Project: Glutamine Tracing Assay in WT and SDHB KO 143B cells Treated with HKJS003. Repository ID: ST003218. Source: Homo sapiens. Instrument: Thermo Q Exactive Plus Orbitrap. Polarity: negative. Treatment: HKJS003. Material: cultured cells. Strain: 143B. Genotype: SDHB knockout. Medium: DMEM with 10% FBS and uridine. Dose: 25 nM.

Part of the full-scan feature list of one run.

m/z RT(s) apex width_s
171.067 524 1.3e6 13
90.008 524 1.2e6 8
105.045 524 9.9e5 13
153.066 524 9.9e5 8
159.067 524 8.6e5 14
172.062 524 8.5e5 8
136.050 524 8.3e5 14
114.019 524 6.6e5 16
93.008 524 5.9e5 11
144.056 524 5.6e5 14
116.024 524 5.4e5 8
187.062 524 5.1e5 13
184.062 524 5.1e5 8
158.046 524 4.0e5 10
152.059 525 8.0e7 13
174.040 525 3.9e7 13
149.055 525 2.1e7 13
133.051 525 1.4e7 10
178.053 525 1.4e7 13
179.050 525 8.1e6 13
177.050 525 3.8e6 13
129.031 525 3.0e6 13
131.044 525 2.8e6 13
130.086 525 2.2e6 8
132.041 525 2.0e6 11
178.048 525 2.0e6 13
105.065 525 2.0e6 11
131.047 525 6.1e5 13
154.063 525 5.9e5 10
105.059 525 5.8e5 11
156.029 525 3.8e5 11
175.037 527 1.0e7 13
130.050 527 2.2e6 11
334.129 527 5.9e5 9
96.968 528 9.6e6 6
102.055 528 2.6e6 7
89.023 528 2.6e6 6
91.049 528 9.1e5 6
136.036 528 8.8e5 4
335.126 528 4.5e5 8
78.958 531 7.0e6 7
131.082 532 2.6e6 13
174.088 532 2.2e6 13
130.086 532 2.1e6 50
160.061 532 6.6e5 11
300.049 532 5.5e5 14
228.064 533 3.9e6 12
96.968 534 1.4e7 9
182.058 534 1.1e7 14
168.042 534 4.0e6 14
122.984 534 1.4e6 13
95.961 534 1.0e6 13
92.046 534 1.0e6 13
152.011 534 9.6e5 13
280.036 534 9.4e5 10
244.059 534 7.7e6 12
136.043 535 1.2e7 10
132.029 535 1.2e7 10
137.040 535 8.7e6 10
133.026 535 7.8e6 10
135.039 535 3.0e6 10
136.036 535 2.3e6 9
91.049 535 1.5e6 9
89.036 535 1.1e6 13
115.003 535 4.8e5 21
119.016 535 4.4e5 11
109.040 538 2.7e6 6
152.046 538 2.0e6 4
91.029 538 1.2e6 44
136.050 538 9.4e5 11
171.006 539 1.1e6 11
112.039 541 7.0e5 23
87.007 542 4.1e5 17
175.024 542 4.0e5 11
426.023 544 5.6e5 11
129.018 544 5.1e5 9
152.046 545 6.4e6 9
157.122 545 2.2e6 4
117.018 545 1.6e6 7
109.040 545 1.5e6 9
121.032 547 3.8e6 11
147.029 547 2.2e6 14
150.039 547 1.2e6 14
210.028 548 2.1e6 11
119.025 548 6.9e5 11
606.075 549 6.3e7 14
302.534 549 3.9e6 11
157.122 551 2.2e6 6
402.995 551 4.8e5 7
112.050 552 6.8e5 23
628.057 552 6.5e5 16
481.167 552 4.0e5 10
202.072 554 1.0e6 25
105.037 555 3.8e6 6
168.990 555 2.9e6 13
338.989 555 2.2e6 7
268.916 557 5.9e5 9
147.020 557 4.6e5 6
136.051 558 6.7e5 20
150.030 561 1.2e7 12
105.037 561 6.1e6 9
145.013 561 3.3e6 12
148.023 561 2.2e6 12
101.023 561 1.9e6 13
229.012 561 1.6e6 19
104.033 561 1.1e6 12
149.027 561 5.7e5 12
103.030 561 4.7e5 13
80.964 562 5.8e5 25
275.125 564 3.2e6 9
280.142 564 1.2e6 9
137.027 565 1.1e6 4
133.013 568 5.3e6 4
135.020 568 1.4e6 6
116.927 568 1.2e6 13
194.905 568 8.5e5 10
122.035 570 1.0e6 42
136.051 570 6.9e5 7
136.023 571 4.2e6 6
115.003 571 2.1e6 6
137.027 572 2.9e7 6
133.013 572 2.7e7 6
96.968 572 9.3e6 6
78.958 572 4.1e6 4
157.122 572 2.5e6 22
78.958 575 1.1e7 4
119.016 575 4.5e6 7
333.060 577 2.6e6 12
259.023 577 2.4e6 19
134.048 577 1.6e6 7
118.013 577 1.4e6 9
314.906 577 6.3e5 22
92.033 577 5.9e5 9
96.968 578 3.0e7 4
106.040 578 1.3e7 4
107.035 578 5.6e6 6
145.051 578 2.7e6 6
131.035 578 1.6e6 7
122.035 578 1.3e6 6
91.029 578 1.2e6 9
136.051 578 1.1e6 7
92.024 578 1.0e6 9
159.067 578 9.3e5 7
107.024 578 8.4e5 7
90.008 578 8.4e5 7
150.066 578 7.1e5 7
108.019 578 6.0e5 7
189.078 578 5.8e5 6
162.066 578 5.7e5 16
95.024 578 5.7e5 7
279.035 578 5.2e5 9
93.008 578 5.0e5 7
357.000 578 4.8e5 18
187.062 578 4.7e5 7
198.078 578 4.5e5 7
160.051 578 4.4e5 7
172.062 578 4.3e5 7
173.046 578 4.2e5 6
137.027 580 4.8e7 10
133.013 580 4.5e7 10
78.958 580 1.4e7 10
194.946 580 5.8e6 19
119.016 580 5.2e6 7
115.003 580 5.2e6 9
221.060 580 4.3e6 13
176.935 580 4.3e6 19
89.023 580 2.7e6 110
74.023 580 5.4e5 11
319.037 580 5.1e5 13
71.013 580 4.0e5 14
130.086 581 1.6e6 157
414.846 581 6.5e5 16
121.028 581 4.6e5 224
512.823 581 4.1e5 16
96.968 583 2.8e7 10
168.990 583 5.1e6 13
157.122 583 2.5e6 29
292.924 583 1.0e6 18
266.968 583 5.3e5 13
338.989 584 5.9e5 10
134.048 585 1.8e6 14
179.055 587 2.9e6 14
268.916 587 4.8e5 13
334.880 588 6.5e5 23
216.928 588 6.0e5 27
236.903 589 4.1e5 16
178.884 590 1.0e6 41
254.913 590 7.9e5 22
423.162 590 4.2e5 25
289.033 590 5.3e5 12
96.968 591 1.9e7 10
196.894 591 4.6e6 42
80.964 591 6.3e5 33
197.894 593 5.1e5 42
505.989 596 3.9e6 14
508.980 596 7.9e5 14
184.001 597 5.0e5 13
565.048 598 1.7e7 12
78.958 598 4.5e6 6
402.995 600 1.3e6 14
